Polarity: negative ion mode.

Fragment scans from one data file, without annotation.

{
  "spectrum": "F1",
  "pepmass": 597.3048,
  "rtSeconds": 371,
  "mzs": [597.3047],
  "intensities": [1.00]
}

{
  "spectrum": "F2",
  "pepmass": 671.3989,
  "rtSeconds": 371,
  "mzs": [255.2327,608.4028,391.2249,152.9959,279.2326,78.9590],
  "intensities": [1.00,0.82,0.48,0.38,0.35,0.26]
}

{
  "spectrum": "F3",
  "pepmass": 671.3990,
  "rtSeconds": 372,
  "mzs": [671.3990],
  "intensities": [1.00]
}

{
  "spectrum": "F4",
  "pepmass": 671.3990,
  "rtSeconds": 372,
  "mzs": [608.4030,202.0788,255.2326,78.9590,152.9960],
  "intensities": [1.00,0.81,0.54,0.34,0.31]
}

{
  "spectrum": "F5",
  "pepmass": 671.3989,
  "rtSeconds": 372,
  "mzs": [255.2329,608.4036,78.9591,202.0788,152.9960,391.2250,279.2332],
  "intensities": [1.00,0.68,0.65,0.58,0.51,0.48,0.30]
}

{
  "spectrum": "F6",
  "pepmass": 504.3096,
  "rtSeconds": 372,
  "mzs": [504.3096],
  "intensities": [1.00]
}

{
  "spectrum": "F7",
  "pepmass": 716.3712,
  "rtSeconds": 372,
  "mzs": [281.2487,716.3708,255.2331,202.0788],
  "intensities": [1.00,0.50,0.36,0.13]
}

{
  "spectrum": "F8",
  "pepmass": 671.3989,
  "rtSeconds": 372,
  "mzs": [671.3964,608.4034,202.0788,74.6006],
  "intensities": [1.00,0.17,0.10,0.05]
}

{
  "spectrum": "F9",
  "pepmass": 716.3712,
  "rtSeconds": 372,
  "mzs": [699.3812,700.3845,671.3990,716.3713,701.3868,672.4021,673.4052],
  "intensities": [1.00,0.35,0.32,0.24,0.11,0.10,0.03]
}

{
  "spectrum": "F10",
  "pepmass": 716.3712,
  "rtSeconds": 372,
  "mzs": [716.3730,202.0788],
  "intensities": [1.00,0.16]
}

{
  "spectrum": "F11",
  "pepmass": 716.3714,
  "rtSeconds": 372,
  "mzs": [716.3719,202.0788],
  "intensities": [1.00,0.12]
}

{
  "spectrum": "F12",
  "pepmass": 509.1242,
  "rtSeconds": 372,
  "mzs": [509.1242],
  "intensities": [1.00]
}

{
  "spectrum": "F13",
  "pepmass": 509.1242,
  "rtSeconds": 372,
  "mzs": [254.0586,509.1242,202.0788,255.0622],
  "intensities": [1.00,0.52,0.03,0.02]
}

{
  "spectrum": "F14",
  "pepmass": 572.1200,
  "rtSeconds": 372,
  "mzs": [254.0585,509.1241,202.0788],
  "intensities": [1.00,0.94,0.08]
}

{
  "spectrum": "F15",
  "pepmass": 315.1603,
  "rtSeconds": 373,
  "mzs": [315.1601,137.0607],
  "intensities": [1.00,0.19]
}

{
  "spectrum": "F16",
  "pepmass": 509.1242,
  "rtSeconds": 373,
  "mzs": [254.0586,509.1237,202.0788,226.0633],
  "intensities": [1.00,0.06,0.04,0.03]
}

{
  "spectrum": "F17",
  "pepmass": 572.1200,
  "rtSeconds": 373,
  "mzs": [254.0584,509.1240,202.0788],
  "intensities": [1.00,0.22,0.11]
}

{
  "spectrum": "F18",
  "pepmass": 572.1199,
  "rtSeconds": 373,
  "mzs": [509.1241,254.0585,202.0788],
  "intensities": [1.00,0.99,0.15]
}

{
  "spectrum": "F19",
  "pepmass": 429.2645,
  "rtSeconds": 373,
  "mzs": [429.2642,208.0739],
  "intensities": [1.00,0.24]
}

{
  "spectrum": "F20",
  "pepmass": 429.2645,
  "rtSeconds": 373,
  "mzs": [429.2649,208.0741],
  "intensities": [1.00,0.14]
}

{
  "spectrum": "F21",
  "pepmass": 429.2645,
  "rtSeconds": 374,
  "mzs": [429.2647,208.0740],
  "intensities": [1.00,0.14]
}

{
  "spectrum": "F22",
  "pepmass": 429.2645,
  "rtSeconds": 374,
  "mzs": [429.2644],
  "intensities": [1.00]
}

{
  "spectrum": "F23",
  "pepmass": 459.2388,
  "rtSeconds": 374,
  "mzs": [459.2387],
  "intensities": [1.00]
}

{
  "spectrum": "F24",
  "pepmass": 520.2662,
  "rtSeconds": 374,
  "mzs": [520.2662],
  "intensities": [1.00]
}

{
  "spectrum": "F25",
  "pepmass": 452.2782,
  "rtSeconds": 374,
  "mzs": [452.2782],
  "intensities": [1.00]
}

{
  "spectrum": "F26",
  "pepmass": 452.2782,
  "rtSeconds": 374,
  "mzs": [452.2787,255.2332],
  "intensities": [1.00,0.88]
}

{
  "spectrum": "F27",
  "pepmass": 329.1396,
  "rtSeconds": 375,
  "mzs": [329.1395],
  "intensities": [1.00]
}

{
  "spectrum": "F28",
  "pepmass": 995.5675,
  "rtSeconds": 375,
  "mzs": [932.5717,933.5748,995.5675,934.5776,935.5813],
  "intensities": [1.00,0.52,0.35,0.16,0.03]
}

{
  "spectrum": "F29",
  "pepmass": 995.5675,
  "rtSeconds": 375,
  "mzs": [995.5695,858.5364,932.5734,888.5471,560.3099,306.1101,859.5382,933.5765,870.5363,902.5624,327.2408,249.0882,889.5482,270.2192,297.2185],
  "intensities": [1.00,0.97,0.66,0.32,0.30,0.18,0.13,0.10,0.09,0.07,0.07,0.06,0.04,0.03,0.03]
}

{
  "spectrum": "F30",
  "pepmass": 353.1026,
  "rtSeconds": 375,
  "mzs": [353.1027],
  "intensities": [1.00]
}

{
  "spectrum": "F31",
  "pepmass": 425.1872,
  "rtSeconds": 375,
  "mzs": [425.1875,204.0746,202.0788,203.0707,205.0769,339.1138,407.1768,311.1189],
  "intensities": [1.00,0.16,0.12,0.12,0.11,0.09,0.09,0.07]
}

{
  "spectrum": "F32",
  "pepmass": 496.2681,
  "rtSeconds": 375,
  "mzs": [496.2681],
  "intensities": [1.00]
}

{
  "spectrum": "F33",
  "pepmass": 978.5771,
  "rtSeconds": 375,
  "mzs": [978.5771],
  "intensities": [1.00]
}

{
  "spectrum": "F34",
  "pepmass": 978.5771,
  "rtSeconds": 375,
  "mzs": [858.5344],
  "intensities": [1.00]
}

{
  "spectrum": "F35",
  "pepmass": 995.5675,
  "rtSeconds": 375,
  "mzs": [858.5350,888.5455,859.5372,932.5707,870.5344,309.2296,306.1097,270.2188,560.3089,176.0353,902.5601,192.0666,235.1814,327.2401,204.0666,252.2082,202.0788,157.1347],
  "intensities": [1.00,0.28,0.12,0.11,0.10,0.09,0.09,0.08,0.08,0.07,0.06,0.05,0.05,0.05,0.04,0.04,0.04,0.04]
}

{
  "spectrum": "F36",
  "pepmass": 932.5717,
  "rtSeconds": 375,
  "mzs": [932.5717],
  "intensities": [1.00]
}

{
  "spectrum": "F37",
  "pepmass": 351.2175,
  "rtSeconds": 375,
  "mzs": [351.2178],
  "intensities": [1.00]
}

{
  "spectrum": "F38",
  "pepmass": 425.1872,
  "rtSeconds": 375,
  "mzs": [425.1879,204.0750,203.0709,205.0772,339.1142,407.1773,202.0788,311.1197,178.0226,177.0197,310.1165,338.1123],
  "intensities": [1.00,0.14,0.11,0.10,0.08,0.08,0.07,0.06,0.04,0.04,0.04,0.03]
}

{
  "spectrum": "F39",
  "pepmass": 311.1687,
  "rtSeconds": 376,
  "mzs": [311.1687,309.1743],
  "intensities": [1.00,0.03]
}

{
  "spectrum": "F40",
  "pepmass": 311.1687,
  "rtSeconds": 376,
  "mzs": [311.1695,202.0788],
  "intensities": [1.00,0.03]
}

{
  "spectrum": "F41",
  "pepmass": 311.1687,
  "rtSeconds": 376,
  "mzs": [311.1686,202.0788],
  "intensities": [1.00,0.03]
}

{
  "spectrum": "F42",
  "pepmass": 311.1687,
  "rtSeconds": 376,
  "mzs": [311.1692,183.0121],
  "intensities": [1.00,0.03]
}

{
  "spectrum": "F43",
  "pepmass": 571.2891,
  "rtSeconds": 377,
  "mzs": [571.2892],
  "intensities": [1.00]
}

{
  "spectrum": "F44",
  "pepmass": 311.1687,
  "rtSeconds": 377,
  "mzs": [311.1689,202.0788],
  "intensities": [1.00,0.04]
}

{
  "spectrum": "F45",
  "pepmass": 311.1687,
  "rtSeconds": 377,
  "mzs": [311.1692,183.0122],
  "intensities": [1.00,0.03]
}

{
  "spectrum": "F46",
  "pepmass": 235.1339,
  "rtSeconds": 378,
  "mzs": [235.1340],
  "intensities": [1.00]
}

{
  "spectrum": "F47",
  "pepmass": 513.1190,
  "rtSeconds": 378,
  "mzs": [513.1191],
  "intensities": [1.00]
}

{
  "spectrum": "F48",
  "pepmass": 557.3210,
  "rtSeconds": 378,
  "mzs": [557.3210],
  "intensities": [1.00]
}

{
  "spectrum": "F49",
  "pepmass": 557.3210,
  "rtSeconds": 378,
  "mzs": [61.9884,557.3206,480.3092,255.2328],
  "intensities": [1.00,0.47,0.04,0.02]
}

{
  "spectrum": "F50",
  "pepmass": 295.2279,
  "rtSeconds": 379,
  "mzs": [295.2279],
  "intensities": [1.00]
}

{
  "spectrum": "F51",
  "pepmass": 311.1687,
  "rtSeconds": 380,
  "mzs": [311.1687],
  "intensities": [1.00]
}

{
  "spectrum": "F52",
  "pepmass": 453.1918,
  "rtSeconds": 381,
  "mzs": [453.1919],
  "intensities": [1.00]
}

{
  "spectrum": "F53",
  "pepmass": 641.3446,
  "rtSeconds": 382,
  "mzs": [641.3447],
  "intensities": [1.00]
}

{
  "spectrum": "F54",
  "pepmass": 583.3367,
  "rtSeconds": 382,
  "mzs": [583.3367],
  "intensities": [1.00]
}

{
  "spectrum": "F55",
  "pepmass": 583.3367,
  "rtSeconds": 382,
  "mzs": [61.9885,583.3363,202.0788,506.3241],
  "intensities": [1.00,0.57,0.06,0.04]
}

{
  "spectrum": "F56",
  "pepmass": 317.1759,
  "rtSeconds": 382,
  "mzs": [317.1759],
  "intensities": [1.00]
}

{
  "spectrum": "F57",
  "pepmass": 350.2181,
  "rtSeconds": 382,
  "mzs": [61.9884,202.0788,287.2230],
  "intensities": [1.00,0.17,0.14]
}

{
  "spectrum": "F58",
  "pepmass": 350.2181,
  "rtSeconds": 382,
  "mzs": [287.2228,350.2181,288.2261],
  "intensities": [1.00,0.31,0.18]
}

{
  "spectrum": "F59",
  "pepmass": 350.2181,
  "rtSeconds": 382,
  "mzs": [61.9884,287.2227,202.0788],
  "intensities": [1.00,0.27,0.14]
}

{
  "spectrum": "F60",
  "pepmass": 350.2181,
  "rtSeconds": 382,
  "mzs": [61.9883,202.0788],
  "intensities": [1.00,0.14]
}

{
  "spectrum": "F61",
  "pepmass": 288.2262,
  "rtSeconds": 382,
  "mzs": [288.2265,224.2104],
  "intensities": [1.00,0.19]
}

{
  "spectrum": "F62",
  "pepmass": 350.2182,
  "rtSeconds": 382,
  "mzs": [61.9884,287.2230,202.0788],
  "intensities": [1.00,0.29,0.22]
}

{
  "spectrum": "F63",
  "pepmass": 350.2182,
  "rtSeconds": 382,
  "mzs": [61.9884,287.2227,202.0788],
  "intensities": [1.00,0.30,0.20]
}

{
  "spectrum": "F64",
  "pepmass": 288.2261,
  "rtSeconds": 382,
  "mzs": [287.2228,288.2261],
  "intensities": [1.00,0.18]
}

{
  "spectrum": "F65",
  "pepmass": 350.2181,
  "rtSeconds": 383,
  "mzs": [61.9884,287.2228,202.0788],
  "intensities": [1.00,0.27,0.18]
}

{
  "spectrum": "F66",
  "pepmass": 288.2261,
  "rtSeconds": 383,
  "mzs": [288.2265],
  "intensities": [1.00]
}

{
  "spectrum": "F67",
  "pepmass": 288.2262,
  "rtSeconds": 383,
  "mzs": [288.2263],
  "intensities": [1.00]
}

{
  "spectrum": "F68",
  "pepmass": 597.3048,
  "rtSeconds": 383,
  "mzs": [597.3049],
  "intensities": [1.00]
}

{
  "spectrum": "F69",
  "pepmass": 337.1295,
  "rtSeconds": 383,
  "mzs": [337.1295],
  "intensities": [1.00]
}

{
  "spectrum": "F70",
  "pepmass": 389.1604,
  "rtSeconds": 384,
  "mzs": [389.1604],
  "intensities": [1.00]
}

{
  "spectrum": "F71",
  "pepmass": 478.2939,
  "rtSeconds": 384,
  "mzs": [478.2938,281.2487],
  "intensities": [1.00,0.99]
}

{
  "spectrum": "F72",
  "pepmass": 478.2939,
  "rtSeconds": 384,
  "mzs": [478.2932,281.2483],
  "intensities": [1.00,0.78]
}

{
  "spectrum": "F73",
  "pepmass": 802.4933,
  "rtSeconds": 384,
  "mzs": [478.2939,479.2973,802.4933,480.2985],
  "intensities": [1.00,0.26,0.15,0.04]
}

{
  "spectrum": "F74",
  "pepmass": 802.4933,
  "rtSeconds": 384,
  "mzs": [695.4716,802.4927,739.4977,397.2452,696.4741,296.1980,740.5004,297.2188,143.0462,742.5394,235.1817,202.0788,353.2604],
  "intensities": [1.00,0.56,0.44,0.16,0.10,0.06,0.04,0.03,0.03,0.02,0.02,0.02,0.02]
}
